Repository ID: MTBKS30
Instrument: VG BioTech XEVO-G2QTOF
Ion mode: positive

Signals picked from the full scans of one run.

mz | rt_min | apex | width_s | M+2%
654.277 | 6.44 | 2.1e2 | 2 | -
689.305 | 6.44 | 2.0e2 | 2 | -
516.246 | 6.44 | 2.3e2 | 2 | -
672.268 | 6.44 | 1.8e2 | 3 | -
307.166 | 6.44 | 1.4e2 | 3 | -
112.517 | 6.44 | 1.4e2 | 4 | -
594.245 | 6.45 | 3.8e2 | 2 | -
710.234 | 6.45 | 2.5e2 | 1 | -
139.987 | 6.45 | 2.2e2 | 2 | -
111.521 | 6.45 | 2.1e2 | 2 | -
580.335 | 6.45 | 2.1e2 | 3 | -
125.056 | 6.45 | 1.4e2 | 2 | -
401.218 | 6.45 | 1.2e2 | 3 | -
449.116 | 6.45 | 2.3e2 | 4 | -
223.988 | 6.45 | 1.6e2 | 2 | -
130.966 | 6.46 | 2.2e2 | 15 | -
224.166 | 6.46 | 1.8e2 | 2 | -
90.508 | 6.46 | 1.8e2 | 2 | -
531.190 | 6.46 | 1.2e2 | 2 | -
127.039 | 6.46 | 1.3e2 | 3 | -
147.931 | 6.47 | 2.3e2 | 6 | -
130.011 | 6.47 | 1.7e2 | 2 | -
419.258 | 6.47 | 1.2e2 | 4 | -
408.299 | 6.47 | 4.7e2 | 2 | -
590.212 | 6.47 | 4.2e2 | 5 | -
530.205 | 6.47 | 3.0e2 | 4 | -
128.953 | 6.47 | 1.7e2 | 2 | -
517.233 | 6.48 | 1.6e2 | 3 | -
171.135 | 6.48 | 1.6e2 | 2 | -
182.961 | 6.48 | 1.2e2 | 4 | -
426.313 | 6.49 | 4.0e2 | 2 | -
295.228 | 6.49 | 1.6e2 | 5 | -
171.137 | 6.50 | 1.7e2 | 6 | -
673.362 | 6.50 | 1.3e2 | 2 | -
130.971 | 6.50 | 1.2e2 | 4 | -
443.314 | 6.51 | 4.6e2 | 3 | -
531.197 | 6.51 | 1.7e2 | 2 | -
449.109 | 6.51 | 3.1e2 | 2 | -
153.131 | 6.51 | 2.3e2 | 6 | -
128.949 | 6.51 | 2.2e2 | 2 | -
90.505 | 6.54 | 2.3e2 | 3 | -
470.298 | 6.54 | 2.1e2 | 3 | -
143.041 | 6.54 | 1.8e2 | 5 | -
154.988 | 6.54 | 2.3e2 | 3 | -
171.143 | 6.54 | 2.2e2 | 4 | -
293.213 | 6.55 | 1.4e2 | 2 | -
149.928 | 6.55 | 1.2e2 | 7 | -
566.215 | 6.55 | 3.0e2 | 3 | -
491.219 | 6.55 | 2.4e2 | 4 | -
186.982 | 6.55 | 2.1e2 | 5 | -
156.991 | 6.55 | 1.6e2 | 7 | -
224.168 | 6.55 | 1.5e2 | 1 | -
190.960 | 6.55 | 1.5e2 | 3 | -
303.051 | 6.55 | 1.5e2 | 5 | -
185.150 | 6.55 | 1.2e2 | 2 | -
184.988 | 6.55 | 2.2e2 | 9 | -
620.319 | 6.55 | 1.6e2 | 5 | -
449.117 | 6.56 | 1.6e2 | 1 | -
355.103 | 6.56 | 1.9e2 | 4 | -
171.993 | 6.56 | 1.6e2 | 1 | -
128.951 | 6.56 | 2.5e2 | 3 | -
169.977 | 6.56 | 2.1e2 | 7 | -
142.123 | 6.56 | 1.4e2 | 6 | -
225.148 | 6.56 | 1.3e2 | 1 | -
127.041 | 6.56 | 1.2e2 | 2 | -
188.956 | 6.57 | 1.6e2 | 1 | -
623.206 | 6.57 | 1.5e2 | 2 | -
143.038 | 6.57 | 2.3e2 | 9 | -
102.015 | 6.57 | 1.6e2 | 2 | -
171.149 | 6.57 | 1.3e2 | 3 | -
707.373 | 6.57 | 1.3e2 | 2 | -
110.019 | 6.57 | 3.0e2 | 8 | -
153.127 | 6.57 | 2.3e2 | 4 | -
157.122 | 6.57 | 1.2e2 | 2 | -
565.200 | 6.58 | 3.9e2 | 1 | -
171.139 | 6.58 | 2.2e2 | 8 | -
199.166 | 6.58 | 2.1e2 | 1 | -
707.354 | 6.58 | 1.4e2 | 4 | -
149.931 | 6.58 | 1.2e2 | 9 | -
169.975 | 6.59 | 2.1e2 | 2 | -
102.033 | 6.59 | 1.2e2 | 3 | -
324.088 | 6.61 | 1.4e2 | 4 | -
186.958 | 6.61 | 1.2e2 | 4 | -
316.111 | 6.62 | 3.6e2 | 3 | -
513.217 | 6.62 | 3.3e2 | 6 | -
566.149 | 6.62 | 1.5e2 | 6 | -
153.122 | 6.62 | 1.4e2 | 5 | -
332.083 | 6.63 | 2.6e2 | 3 | -
510.188 | 6.64 | 4.8e2 | 3 | -
148.059 | 6.64 | 2.2e2 | 4 | -
450.187 | 6.64 | 2.0e2 | 3 | -
130.011 | 6.64 | 2.0e2 | 5 | -
324.095 | 6.64 | 1.9e2 | 7 | -
470.296 | 6.64 | 1.9e2 | 3 | -
565.126 | 6.64 | 1.3e2 | 3 | -
594.191 | 6.64 | 1.3e2 | 4 | -
553.253 | 6.65 | 2.8e2 | 4 | -
544.228 | 6.65 | 2.3e2 | 6 | -
325.592 | 6.65 | 1.5e2 | 5 | -
334.587 | 6.66 | 2.1e2 | 3 | -
